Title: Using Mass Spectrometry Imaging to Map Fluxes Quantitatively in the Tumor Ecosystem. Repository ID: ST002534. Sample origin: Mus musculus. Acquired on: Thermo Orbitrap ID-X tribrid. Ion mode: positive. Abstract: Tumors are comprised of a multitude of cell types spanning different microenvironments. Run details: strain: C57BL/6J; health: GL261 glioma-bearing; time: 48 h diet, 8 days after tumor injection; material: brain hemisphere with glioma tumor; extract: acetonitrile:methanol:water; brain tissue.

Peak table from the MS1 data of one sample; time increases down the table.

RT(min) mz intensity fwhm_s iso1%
3.82 163.075 3.9e3 15 -
3.82 190.067 3.2e3 23 -
3.82 176.971 2.8e3 10 -
3.85 104.071 7.9e4 45 4
3.85 157.059 1.3e4 11 -
3.85 104.069 1.3e4 33 -
3.85 207.129 9.2e3 8 -
3.85 214.099 5.2e3 10 -
3.85 169.086 3.3e3 23 -
3.85 403.232 3.0e3 27 -
3.89 88.112 1.2e4 15 -
3.89 95.060 1.0e4 12 -
3.89 308.091 7.0e3 15 -
3.89 203.139 4.8e3 49 -
3.89 785.579 4.3e3 10 -
3.89 112.076 3.5e3 15 -
3.89 149.023 3.0e3 27 -
3.92 90.091 1.1e4 25 -
3.95 213.098 5.4e4 41 -
3.98 105.045 5.3e4 83 -
3.98 147.056 3.5e4 8 -
4.01 102.128 8.0e4 44 -
4.01 688.157 7.9e4 6 -
4.01 145.049 4.9e4 11 -
4.01 203.085 3.2e4 15 -
4.01 133.063 2.9e4 15 -
4.01 85.027 2.6e4 16 -
4.04 194.084 5.2e4 32 -
4.04 130.159 3.7e4 15 -
4.04 119.083 2.5e4 16 -
4.04 116.143 2.0e4 30 -
4.04 158.154 1.5e4 24 -
4.04 86.060 1.2e4 28 -
4.07 104.037 5.5e4 90 -
4.07 239.139 5.4e4 22 -
4.07 564.167 4.6e4 13 -
4.07 110.034 4.2e4 9 -
4.07 202.180 3.7e4 16 -
4.07 114.065 3.0e4 11 -
4.10 296.087 7.3e4 18 -
4.10 190.107 5.8e4 39 -
4.10 270.087 3.4e4 7 -
4.10 122.095 3.4e4 15 -
4.10 293.076 3.1e4 7 -
4.10 186.112 2.0e4 13 -
4.13 119.035 6.9e4 11 -
4.13 539.175 6.7e4 13 -
4.13 549.209 5.4e4 11 -
4.13 277.115 4.4e4 13 -
4.16 242.158 1.5e4 79 -
4.16 94.040 1.0e4 7 -
4.19 164.083 4.1e4 7 -
4.19 162.076 2.5e4 11 -
4.19 135.067 2.4e4 7 -
4.19 292.073 2.3e4 11 -
4.19 567.177 1.7e4 5 -
4.19 131.118 9.2e3 7 -
4.19 121.086 9.0e3 11 -
4.22 133.060 1.9e4 7 -
4.22 88.058 1.7e4 9 -
4.22 134.063 1.7e4 9 -
4.22 307.044 1.1e4 9 -
4.22 132.056 1.1e4 11 -
4.22 120.084 9.3e3 7 -
4.22 163.061 8.7e3 9 -
4.25 212.092 7.5e4 9 -
4.25 104.037 3.7e4 9 -
4.25 177.043 2.5e4 5 -
4.25 179.040 2.3e4 7 -
4.25 297.090 1.9e4 11 -
4.25 180.088 1.9e4 13 -
4.25 164.092 1.6e4 13 -
4.25 269.107 1.5e4 7 -
4.25 88.112 1.4e4 13 -
4.25 179.085 1.3e4 7 -
4.25 106.052 1.2e4 13 -
4.25 178.081 1.0e4 11 -
4.25 312.061 9.0e3 11 -
4.25 161.055 6.6e3 7 -
4.25 168.069 5.0e3 21 -
4.25 90.021 4.9e3 7 -
4.25 783.572 4.5e3 7 -
4.25 94.065 4.5e3 11 -
4.25 133.099 3.2e3 9 -
4.25 131.048 3.2e3 17 -
4.28 338.050 5.9e4 7 -
4.28 340.047 4.8e4 7 -
4.28 711.070 4.8e4 7 -
4.28 138.054 4.7e4 7 -
4.28 715.064 4.1e4 7 -
4.28 336.053 3.4e4 7 -
4.28 285.047 3.2e4 7 -
4.28 87.100 2.1e4 9 -
4.28 130.086 1.6e4 7 -
4.28 93.045 1.1e4 26 -
4.28 158.154 9.1e3 15 -
4.28 89.060 8.8e3 11 -
4.28 80.045 8.4e3 21 -
4.28 188.070 8.1e3 7 -
4.28 83.060 8.1e3 17 -
4.28 84.044 8.0e3 9 -
4.28 206.154 7.7e3 7 -
4.28 123.100 7.6e3 11 -
4.28 218.139 7.5e3 7 -
4.28 192.050 7.2e3 7 -
4.28 220.082 6.7e3 17 -
4.28 810.601 6.6e3 19 -
4.28 220.145 5.9e3 9 -
4.28 116.037 5.7e3 13 -
4.28 200.103 5.3e3 7 -
4.28 365.207 4.7e3 19 -
4.28 108.068 4.6e3 15 -
4.28 88.075 4.5e3 9 -
4.28 405.199 4.5e3 11 -
4.28 768.553 3.8e3 53 -
4.28 95.085 3.0e3 36 -
4.31 713.067 5.4e4 7 -
4.31 287.044 2.1e4 6 -
4.31 138.091 1.9e4 15 -
4.31 179.048 1.2e4 11 -
4.31 250.151 1.0e4 11 -
4.31 176.127 1.0e4 17 -
4.31 100.076 8.2e3 11 -
4.31 95.060 8.1e3 7 -
4.31 74.096 5.3e3 9 -
4.31 189.087 5.2e3 42 -
4.31 132.065 3.1e3 42 -
4.31 142.086 3.1e3 11 -
4.34 248.145 2.0e4 8 -
4.34 241.151 8.2e3 23 -
4.34 249.147 6.4e3 23 -
4.34 836.543 5.5e3 32 -
4.34 194.117 3.7e3 15 -
4.38 136.062 7.6e4 15 -
4.38 273.121 7.5e4 8 -
4.38 123.055 5.8e4 54 -
4.38 93.040 2.7e4 10 -
4.38 134.034 1.8e4 13 -
4.38 123.080 8.6e3 19 -
4.38 174.095 4.1e3 10 -
4.41 133.030 8.3e4 6 -
4.41 249.153 6.1e4 13 -
4.41 190.107 4.1e4 46 -
4.41 176.128 2.0e4 12 -
4.41 123.964 1.4e4 8 -
4.41 132.056 1.0e4 8 -
4.41 211.980 8.6e3 12 -
4.41 183.043 7.9e3 11 -
4.41 118.123 7.3e3 19 -
4.41 207.097 6.5e3 9 -
4.41 123.100 6.3e3 12 -
4.41 82.048 5.6e3 25 -
4.41 192.050 5.3e3 23 -
4.41 171.149 5.1e3 50 -
4.41 125.107 4.3e3 21 -
4.41 75.010 2.9e3 8 -
4.41 307.096 2.8e3 8 -
4.44 104.071 8.0e4 19 -
4.44 104.052 6.2e4 10 10
4.44 213.123 9.9e3 47 -
4.44 251.155 9.0e3 19 -
4.44 164.092 7.7e3 15 -
4.44 150.052 6.0e3 11 -
4.44 248.124 5.7e3 15 -
4.44 210.133 5.5e3 11 -
4.44 144.065 4.9e3 8 -
4.44 181.091 4.8e3 10 -
4.44 361.146 4.5e3 8 -
4.44 132.076 3.3e3 19 -
4.44 290.269 3.0e3 13 -
4.44 105.954 3.0e3 8 -
4.44 98.060 2.9e3 13 -
4.47 138.053 5.3e4 10 -
4.47 102.055 4.6e4 10 -
4.47 154.072 2.9e4 13 15
4.47 102.054 1.1e4 13 -
4.47 228.036 9.9e3 10 -
4.47 153.068 8.5e3 8 -
4.47 119.016 8.3e3 10 -
4.47 222.097 7.5e3 12 -
4.47 85.028 6.2e3 10 -
4.47 154.070 5.9e3 10 -
4.47 107.062 5.8e3 13 -
4.47 227.114 5.5e3 12 -
4.47 193.143 4.9e3 50 -
4.47 194.022 4.8e3 8 -
4.47 261.144 4.3e3 36 -
4.47 214.129 3.4e3 13 -
4.47 124.076 3.0e3 15 -
4.47 97.076 2.9e3 12 -
4.50 104.037 4.0e4 71 -
4.50 112.050 2.6e4 25 -
4.50 146.979 2.1e4 27 -
4.50 130.159 1.9e4 27 -
4.50 87.026 1.8e4 10 -
4.50 116.143 1.6e4 15 -
4.50 88.112 1.5e4 27 -
4.50 114.056 1.4e4 17 -
4.50 151.056 9.6e3 10 -
4.50 116.071 9.3e3 13 -
4.50 616.177 9.1e3 34 -
4.50 89.060 9.1e3 27 -
4.50 255.101 8.9e3 13 -
4.50 792.554 7.2e3 36 -
4.50 247.129 6.4e3 13 -
4.50 103.955 5.5e3 10 -
4.50 212.113 5.4e3 35 -
4.50 99.055 5.2e3 48 -
4.50 191.111 5.1e3 29 -
4.50 125.071 5.0e3 56 -
4.50 246.095 4.9e3 8 -
4.50 96.044 4.8e3 15 -
4.50 110.060 4.7e3 38 -
4.50 154.123 4.5e3 42 -
4.50 333.334 4.3e3 10 -
4.50 769.557 4.1e3 17 -
4.50 115.069 3.4e3 35 -
4.50 119.015 3.3e3 10 -
4.50 552.871 3.1e3 12 -
4.50 153.067 3.0e3 12 -
4.50 160.108 2.9e3 10 -
4.53 224.113 2.7e4 13 -
4.53 203.103 1.2e4 13 -
4.53 106.053 1.1e4 44 -
4.53 132.056 1.0e4 8 -
4.53 103.075 9.0e3 15 -
4.53 186.076 8.1e3 15 -
4.53 90.021 6.6e3 31 -
4.53 257.091 6.0e3 10 -
4.53 222.149 4.9e3 33 -
4.53 210.133 4.7e3 46 -
4.57 115.059 2.4e4 15 -
4.57 166.086 2.4e4 13 -
4.57 204.087 1.8e4 35 -
4.57 259.097 7.4e3 11 -
4.57 258.094 5.3e3 8 -
4.57 232.140 4.5e3 8 -
4.57 214.099 4.5e3 61 -
4.57 168.066 4.3e3 11 -
4.57 129.066 4.0e3 42 -
4.57 188.092 3.9e3 8 -
4.57 182.048 3.6e3 11 -
4.57 230.124 3.2e3 13 -
4.60 114.091 1.3e4 19 -
4.60 90.091 1.2e4 19 -
4.60 95.060 1.1e4 29 -
4.60 88.076 7.9e3 21 -
4.60 194.103 4.0e3 21 -
4.60 275.160 3.8e3 10 -
4.60 80.037 3.7e3 46 -
4.60 617.180 3.6e3 31 -
4.60 277.167 3.4e3 10 -
4.63 252.120 6.0e4 11 -
4.63 251.116 5.5e4 11 -
4.63 250.113 4.3e4 11 -
4.63 249.110 3.6e4 11 -
4.63 188.067 3.6e4 11 15
4.63 159.092 3.2e4 8 -
4.63 491.192 3.0e4 10 -
4.63 245.161 2.6e4 13 -
4.63 247.168 2.3e4 13 17
4.63 455.181 2.2e4 11 30
4.63 95.024 2.2e4 11 -
4.63 132.081 2.1e4 8 -
4.63 247.103 1.7e4 13 -
4.63 501.225 1.7e4 10 -
4.63 188.128 1.6e4 10 -
4.63 118.064 1.6e4 19 -
4.63 113.048 1.1e4 11 -
4.63 487.167 1.0e4 8 -
4.63 123.100 9.3e3 13 -
4.63 273.098 8.1e3 11 -
4.63 111.055 7.3e3 42 -
4.63 160.076 6.6e3 15 -
4.63 249.061 6.6e3 13 -
4.63 98.034 4.8e3 11 -
4.63 210.107 4.5e3 27 -
4.63 145.084 4.3e3 11 -
4.63 257.149 4.0e3 38 -
4.63 113.071 3.8e3 31 -
4.63 104.107 3.8e3 15 -
4.63 230.113 3.4e3 15 -
4.63 178.123 3.1e3 25 -
4.63 276.196 3.1e3 40 -
4.66 495.205 8.4e4 10 -
4.66 494.202 7.3e4 10 -
4.66 144.081 6.5e4 13 10
4.66 496.209 6.3e4 10 22
4.66 266.075 5.9e4 11 12
4.66 493.199 5.9e4 10 -
4.66 492.195 4.4e4 10 -
4.66 253.123 4.0e4 11 -
4.66 113.053 3.8e4 10 17
4.66 170.060 2.7e4 13 12
4.66 173.478 2.4e4 15 -
4.66 490.189 2.1e4 10 -
4.66 189.072 2.0e4 17 -
4.66 248.106 1.9e4 15 -
4.66 502.229 1.7e4 8 -
4.66 500.222 1.5e4 10 -
4.66 499.219 1.4e4 10 -
4.66 503.232 1.2e4 8 -
4.66 244.087 1.0e4 13 -
4.66 93.045 9.9e3 11 -
4.66 94.040 9.3e3 11 -
4.66 246.164 8.4e3 13 -
4.66 275.105 7.6e3 10 -
4.66 282.048 6.8e3 11 -
4.66 504.236 6.8e3 8 -
4.66 272.095 5.5e3 15 -
4.66 409.187 5.1e3 10 -
4.66 206.094 4.4e3 15 -
4.66 271.091 4.2e3 10 -
4.66 163.075 3.2e3 29 -
4.66 159.076 3.0e3 13 -
4.69 146.059 1.8e4 19 -
4.69 121.086 1.4e4 10 -
4.69 133.063 1.2e4 35 -
4.69 123.080 9.0e3 21 -
4.69 274.101 7.3e3 11 -
4.69 134.081 6.6e3 15 -
4.69 143.073 6.2e3 13 -
4.69 416.185 5.8e3 15 -
4.69 82.048 5.6e3 15 -
4.69 108.068 5.1e3 10 -
4.69 103.131 4.7e3 23 -
4.69 129.102 4.7e3 27 -
4.69 75.010 3.9e3 29 -
4.69 748.527 3.9e3 34 -
4.69 250.109 3.3e3 19 -
4.69 116.058 3.2e3 8 -
4.69 166.107 3.2e3 13 -
4.69 470.937 3.2e3 25 -
4.69 158.081 3.1e3 17 -
4.69 463.207 2.8e3 10 -
4.69 228.123 2.7e3 33 -
4.73 123.964 1.9e4 19 -
4.73 91.054 1.3e4 17 -
4.73 153.041 1.2e4 8 -
4.73 83.060 9.4e3 21 -
4.73 103.075 7.8e3 17 -
4.73 130.065 5.8e3 11 -
4.73 138.066 5.4e3 57 -
4.73 204.134 4.3e3 11 -
4.73 195.088 3.6e3 55 -
4.73 391.960 3.2e3 23 -
4.73 837.547 3.1e3 15 -
4.73 468.941 2.8e3 17 -
4.76 148.096 1.1e4 11 -
4.76 158.154 9.1e3 33 -
4.76 279.154 8.1e3 10 -
4.76 199.180 6.8e3 38 -
4.76 206.154 6.2e3 46 -
4.76 383.150 5.1e3 15 -
4.76 252.106 4.4e3 12 -
4.76 142.086 4.1e3 27 -
4.76 547.915 4.0e3 25 -
4.76 381.143 4.0e3 8 -
4.76 451.927 3.9e3 10 -
4.76 262.128 3.0e3 19 -
4.79 273.121 4.6e4 11 -
4.79 93.040 3.0e4 52 -
4.79 152.057 2.7e4 13 -
4.79 138.091 2.0e4 25 -
4.79 132.056 1.1e4 15 -
4.79 86.060 1.1e4 33 -
4.79 139.052 9.2e3 17 -
4.79 151.062 8.2e3 15 -
4.79 275.127 7.1e3 15 -
4.79 277.147 6.9e3 13 -
4.79 178.107 6.4e3 13 -
4.79 280.157 6.4e3 11 -
4.79 105.954 6.3e3 19 -
4.79 278.151 6.2e3 11 -
4.79 131.118 6.0e3 29 -
4.79 87.044 5.5e3 31 -
4.79 382.146 5.1e3 15 -
4.79 213.073 4.6e3 34 -
4.79 261.121 4.4e3 8 -
4.79 310.114 4.0e3 8 -
4.79 234.108 3.8e3 11 -
4.79 124.039 3.8e3 36 -
4.79 124.087 3.6e3 36 -
4.79 97.076 3.2e3 19 -
4.79 218.102 3.0e3 10 -
4.82 127.073 6.3e4 67 -
4.82 457.112 3.0e4 12 17
4.82 130.159 2.0e4 25 -
4.82 244.079 1.4e4 29 -
4.82 90.091 1.1e4 17 -
4.82 169.082 1.1e4 10 -
4.82 469.938 9.2e3 25 -
4.82 125.107 6.1e3 23 -
4.82 147.984 5.6e3 40 -
4.82 691.598 4.9e3 27 -
4.82 423.183 3.8e3 58 -
4.82 281.161 3.4e3 8 -
4.82 235.080 3.4e3 12 -
4.82 382.877 3.0e3 12 -
4.82 313.175 2.9e3 15 -
